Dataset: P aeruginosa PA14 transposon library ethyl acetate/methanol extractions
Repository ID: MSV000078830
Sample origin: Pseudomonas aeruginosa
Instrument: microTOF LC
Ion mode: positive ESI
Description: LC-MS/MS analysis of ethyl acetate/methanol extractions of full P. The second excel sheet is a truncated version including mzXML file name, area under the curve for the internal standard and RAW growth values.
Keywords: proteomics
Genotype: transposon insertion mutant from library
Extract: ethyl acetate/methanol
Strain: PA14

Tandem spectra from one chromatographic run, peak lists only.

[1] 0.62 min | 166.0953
strong (>30%): 77.0411 103.0564 120.0829
medium (5-30%): 78.0401 79.0572 93.0713 95.0515 96.0515 104.0595 104.1094 105.0484 119.0769 121.0844
weak (<5%): 166.0924

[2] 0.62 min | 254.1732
strong (>30%): 195.1153
medium (5-30%): 98.0589 125.0761 167.1194 196.1186
weak (<5%): 194.1308 212.1468

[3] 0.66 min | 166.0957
strong (>30%): 103.0564 120.0844
medium (5-30%): 77.0390 79.0544 91.0555 95.0496 102.0515 104.0587 105.0492 119.0750 121.0855
weak (<5%): 93.0749

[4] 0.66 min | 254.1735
strong (>30%): 195.1165
medium (5-30%): 125.0730 167.1218 194.1332 196.1191
weak (<5%): 98.0668 122.0985

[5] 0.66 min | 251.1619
strong (>30%): 178.1335 195.1161
medium (5-30%): 70.0707 95.0608 98.0607 110.0669 122.0915 125.0736 145.0301 167.1223 194.1239 206.1278 222.1394 223.1380

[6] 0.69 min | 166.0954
strong (>30%): 103.0573 120.0831
medium (5-30%): 77.0416 80.0575 91.0568 93.0705 95.0460 104.0604 105.0515 121.0867
weak (<5%): 78.0458 118.0688

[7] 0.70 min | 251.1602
strong (>30%): 167.1179 195.1138
medium (5-30%): 81.0471 98.0546 110.0756 120.0509 122.0354 122.0987 137.0529 154.0788 167.2117 178.1319 193.0960 233.1404

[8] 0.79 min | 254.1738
strong (>30%): 195.1144
medium (5-30%): 125.0730 167.1211 196.1139
weak (<5%): 185.1054

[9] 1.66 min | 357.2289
strong (>30%): 147.0851 244.1312
medium (5-30%): 70.0656 101.0751 129.1051 130.0516 139.1197 183.1467 188.0747 227.1028 229.1501 234.9339 245.1338 258.1457

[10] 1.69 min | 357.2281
strong (>30%): 147.0795 244.1327
medium (5-30%): 70.0654 84.0476 86.0993 116.0711 130.0524 148.0647 227.1054 228.1070 229.1480 245.1296
weak (<5%): 211.1174

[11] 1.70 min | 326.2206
strong (>30%): 213.1254
medium (5-30%): 70.0683 116.0755 120.0579 134.0402 144.0725 146.0325 160.0052 172.0483 190.0295 195.1606 214.1283 215.1937 216.1391

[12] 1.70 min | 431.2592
strong (>30%): 188.0736 217.1201
medium (5-30%): 86.0989 126.0674 143.1178 156.0790 171.1162 185.0914 199.1112 200.1148 235.0887 263.8820 274.1474 288.1574

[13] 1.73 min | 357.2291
strong (>30%): 147.0804 244.1324
medium (5-30%): 70.0661 84.0450 86.0977 130.0533 183.1550 227.1078 245.1352
weak (<5%): 148.0832

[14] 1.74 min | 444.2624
strong (>30%): 184.1121 215.1409 230.1159
medium (5-30%): 70.0680 140.0739 147.0795 157.1024 185.1009 202.1210 209.0949 212.1039 216.1369 244.1251 326.1764

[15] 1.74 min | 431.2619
strong (>30%): 187.1528 188.0743 217.1200
medium (5-30%): 98.0610 144.0849 146.0645 159.0796 185.1608 199.1176 204.0929 205.1030 218.1282 276.1249 315.6719

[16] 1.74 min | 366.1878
strong (>30%): 203.1043
medium (5-30%): 110.0767 120.0790 130.0634 136.0751 166.0592 204.1111 217.1056 218.0967 221.1627 237.1283 253.1329 289.0891 302.1956

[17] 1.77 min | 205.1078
strong (>30%): 115.0574 118.0678 143.0758 144.0845 146.0622
medium (5-30%): 117.0623 128.0593 130.0667 132.0824 133.0845 142.0679 147.0674 159.0968 170.0641

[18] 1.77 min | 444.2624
strong (>30%): 140.0747 184.1105 215.1440 230.1155
medium (5-30%): 70.0682 86.0988 112.0806 188.0703 202.1207 212.1043 213.0893 216.1478 231.1098 244.1288

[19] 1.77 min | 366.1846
strong (>30%): 136.0770 203.1052
medium (5-30%): 70.0682 81.0470 110.0780 113.0333 123.8444 134.0696 137.0901 195.1150 222.1111 234.1241 235.1254 335.1345

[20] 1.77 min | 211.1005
strong (>30%): 168.0699 183.0941 196.0652
medium (5-30%): 70.0682 115.0548 116.0551 142.0597 146.0991 154.0787 169.0747 181.0768 184.0944 197.0704 201.0715

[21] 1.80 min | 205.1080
strong (>30%): 115.0573 117.0620 118.0689 143.0765 144.0821 146.0634 170.0604
medium (5-30%): 91.0560 130.0676 132.0808 142.0654 147.0676 159.0949 188.0743

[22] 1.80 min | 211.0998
strong (>30%): 168.0717 183.0936 196.0665
medium (5-30%): 94.0445 154.0609 169.0766 182.0803 197.0697
weak (<5%): 107.0499 116.0552 184.0890 191.1293

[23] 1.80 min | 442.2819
strong (>30%): 230.1168
medium (5-30%): 86.0969 133.0573 185.1676 188.0727 213.0909 214.0977 231.1131 244.1330
weak (<5%): 147.0792 187.0712 205.1003 226.1187 284.1786

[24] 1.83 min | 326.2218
strong (>30%): 213.1262
medium (5-30%): 70.0701 71.0695 116.0734 183.1539 214.1305
weak (<5%): 86.0982 184.1566 215.1401

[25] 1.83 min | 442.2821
strong (>30%): 230.1172
medium (5-30%): 133.0600 185.1684 213.0902 231.1194 244.1322
weak (<5%): 86.0975 245.1210 329.1901

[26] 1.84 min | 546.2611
strong (>30%): 157.0982 187.1133 230.1163 235.0940 332.1485
medium (5-30%): 70.0698 155.0853 185.0920 199.1078 215.1373 217.0817 296.1319 314.1381 333.1498

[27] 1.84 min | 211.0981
strong (>30%): 168.0709
medium (5-30%): 169.0702 183.0952 196.0655
weak (<5%): 181.0827 193.0818 197.0685

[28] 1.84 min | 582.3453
strong (>30%): 129.1056 215.1428 240.1357
medium (5-30%): 195.0794 226.1631 241.1362 333.1588 343.2338 350.1890 351.1725 368.1959 465.2486 483.2734 564.3132

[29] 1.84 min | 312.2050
strong (>30%): 213.1272
medium (5-30%): 70.0680 110.0648 112.0935 114.0930 116.0701 143.0263 154.0472 154.1422 169.1293 170.1375 211.0809 214.1319 261.1351

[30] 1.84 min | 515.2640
strong (>30%): 302.1371
medium (5-30%): 127.0896 141.1072 148.0662 155.0829 169.1018 186.1280 187.1199 205.0842 243.1421 284.1300 303.1416
weak (<5%): 244.1280 407.2176

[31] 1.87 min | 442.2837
strong (>30%): 230.1161
medium (5-30%): 70.0672 86.0969 185.1655 213.0919 231.1166 244.1329
weak (<5%): 227.1069

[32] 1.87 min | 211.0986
strong (>30%): 168.0711 196.0668
medium (5-30%): 169.0721 181.0754 183.0944 184.0974 197.0674
weak (<5%): 167.0672

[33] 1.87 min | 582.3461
strong (>30%): 129.1065 215.1421
medium (5-30%): 84.0817 180.0767 195.0836 197.1358 212.1032 216.1451 225.1238 240.1313 343.2372 351.1711 368.1968 465.2416

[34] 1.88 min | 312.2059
strong (>30%): 213.1251
medium (5-30%): 70.0681 98.0592 116.0727 214.1275
weak (<5%): 197.1355

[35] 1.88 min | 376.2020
strong (>30%): 125.0735 239.1412 312.1934
medium (5-30%): 70.0677 153.1035 181.0998 217.0845 219.0915 229.1561 240.1346 267.1572 294.1830 313.1967 358.1845

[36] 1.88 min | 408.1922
strong (>30%): 245.1158
medium (5-30%): 116.0690 136.0762 137.0753 147.0466 169.1376 194.0928 211.1364 213.1293 233.1307 244.1416 246.1258 285.0499 300.1158

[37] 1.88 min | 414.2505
strong (>30%): 244.1318
medium (5-30%): 86.0955 143.1254 147.0762 169.1376 198.0644 213.1290 214.1208 221.1151 227.0976 229.1537 241.1099 245.1292 262.1455

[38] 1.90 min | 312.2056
strong (>30%): 213.1259
medium (5-30%): 70.0653 72.0833 116.0751 140.1521 141.1370 147.1432 150.0939 156.0687 166.0600 169.1371 171.1497 197.1280 214.1319

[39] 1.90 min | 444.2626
strong (>30%): 230.1162 244.1319
medium (5-30%): 70.0683 86.0978 130.0521 147.0781 169.1378 173.1325 185.1651 213.0914 227.1044 231.1185 245.1348
weak (<5%): 212.1102

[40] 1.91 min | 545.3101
strong (>30%): 215.1414 230.1168
medium (5-30%): 119.0849 141.0721 178.0509 195.0831 202.1221 216.1448 231.1219 244.1304 298.1801 316.1891 331.1676 332.1472

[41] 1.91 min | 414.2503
strong (>30%): 147.0805 244.1321
medium (5-30%): 101.0691 143.1190 213.1234 214.1277 227.1054 245.1377
weak (<5%): 86.0968 171.1581 257.1339 302.1401 393.1673

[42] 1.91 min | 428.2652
strong (>30%): 244.1313
medium (5-30%): 86.0964 130.0543 147.0810 157.1325 183.1537 211.1471 217.1169 218.0740 245.1347 306.2756 314.1738
weak (<5%): 127.0643 283.1271

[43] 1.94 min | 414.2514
strong (>30%): 147.0802 227.1068 244.1329
medium (5-30%): 130.0529 143.1217 213.1295 245.1347
weak (<5%): 86.0986 214.1368 246.1332

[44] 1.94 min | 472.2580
strong (>30%): 180.1146 181.1002 183.1150 208.1104 209.0982 229.1225 454.2295
medium (5-30%): 84.0467 102.0583 199.1121 227.1042 244.1247 338.1355 355.1652

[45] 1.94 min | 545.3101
strong (>30%): 199.1086 215.1445 230.1174 244.1328
medium (5-30%): 70.0642 185.0980 197.1177 207.1028 213.0948 268.1306 282.3342 316.1938 332.8523 519.6911

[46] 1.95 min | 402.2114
strong (>30%): 159.0787 187.0751
medium (5-30%): 72.0806 84.0830 116.0717 142.0525 147.0796 185.0893 197.1270 229.1581 230.1626 258.1530 275.1620 373.1816

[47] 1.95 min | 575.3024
strong (>30%): 217.1345 226.1229 245.1342 331.1621 428.2170 429.2251
medium (5-30%): 198.1228 199.1156 216.0985 218.1426 234.1149 244.1364 313.1404 323.1689

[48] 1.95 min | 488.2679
strong (>30%): 217.1357 244.1342 341.1830
medium (5-30%): 98.0611 120.0837 130.0515 147.0830 197.1352 226.1230 229.1604 245.1300 258.1104 373.1719 374.1665

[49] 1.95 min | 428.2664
strong (>30%): 183.1461 217.1213 244.1304 314.1777
medium (5-30%): 98.0611 141.0742 147.0759 172.0014 186.0651 211.1445 218.1222 230.1143 245.1168 315.1805

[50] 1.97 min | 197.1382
strong (>30%): 153.0666 154.0762
medium (5-30%): 68.0557 70.0652 72.0833 91.0526 93.0707 98.0637 103.0588 120.0823 141.1348 155.0818 169.1378 180.0984

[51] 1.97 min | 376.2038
strong (>30%): 136.0837 153.1055 155.0853 181.1005 229.1574 233.1328 239.1410 294.1806 312.1956
medium (5-30%): 86.0983 125.0730 217.0997 266.1570 313.1933

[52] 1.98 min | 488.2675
strong (>30%): 217.1347 229.1560 244.1327 245.1296 341.1874
medium (5-30%): 120.0841 147.0815 171.0748 182.0470 183.1579 215.1403 226.1251 246.0426 342.1857

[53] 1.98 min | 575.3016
strong (>30%): 120.0836 217.1302 226.1219 244.1316 245.1322 331.1655 428.2124 429.2225
medium (5-30%): 70.0684 195.1093 199.1088 246.1397 314.1329 323.1778

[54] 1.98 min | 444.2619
strong (>30%): 147.0801 173.1316 244.1324
medium (5-30%): 86.0978 130.0514 185.1538 197.1295 201.1262 209.0984 213.0890 215.1428 227.1090 231.0988 245.1327

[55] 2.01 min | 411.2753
strong (>30%): 213.1272
medium (5-30%): 116.0723 171.1539 214.1291
weak (<5%): 199.1453

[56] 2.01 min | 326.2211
strong (>30%): 213.1275
medium (5-30%): 70.0673 98.0609 116.0793 146.0270 172.0474 190.0365 214.1287 215.1402 229.1553 244.1662
weak (<5%): 180.0424 191.0324

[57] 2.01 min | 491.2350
strong (>30%): 171.0759 182.0459 229.1572 244.1335 341.1884
medium (5-30%): 120.0842 147.0785 181.0681 183.1506 217.1359 230.1605 245.1311 263.0724 342.1808

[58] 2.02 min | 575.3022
strong (>30%): 217.1350 245.1277 331.1635 428.2152
medium (5-30%): 70.0683 120.0848 155.0852 198.1225 226.1208 234.1129 246.1413 286.1646 314.1396 429.2168

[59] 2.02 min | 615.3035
strong (>30%): 247.1149
medium (5-30%): 129.1038 150.0595 240.1383 248.1170 351.1689 369.1800
weak (<5%): 181.1012 286.1442

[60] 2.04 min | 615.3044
strong (>30%): 247.1125
medium (5-30%): 129.1066 150.0609 181.1017 195.1104 209.0978 222.1266 240.1354 248.1132 249.1199 341.1835 351.1671 358.1445 369.1787
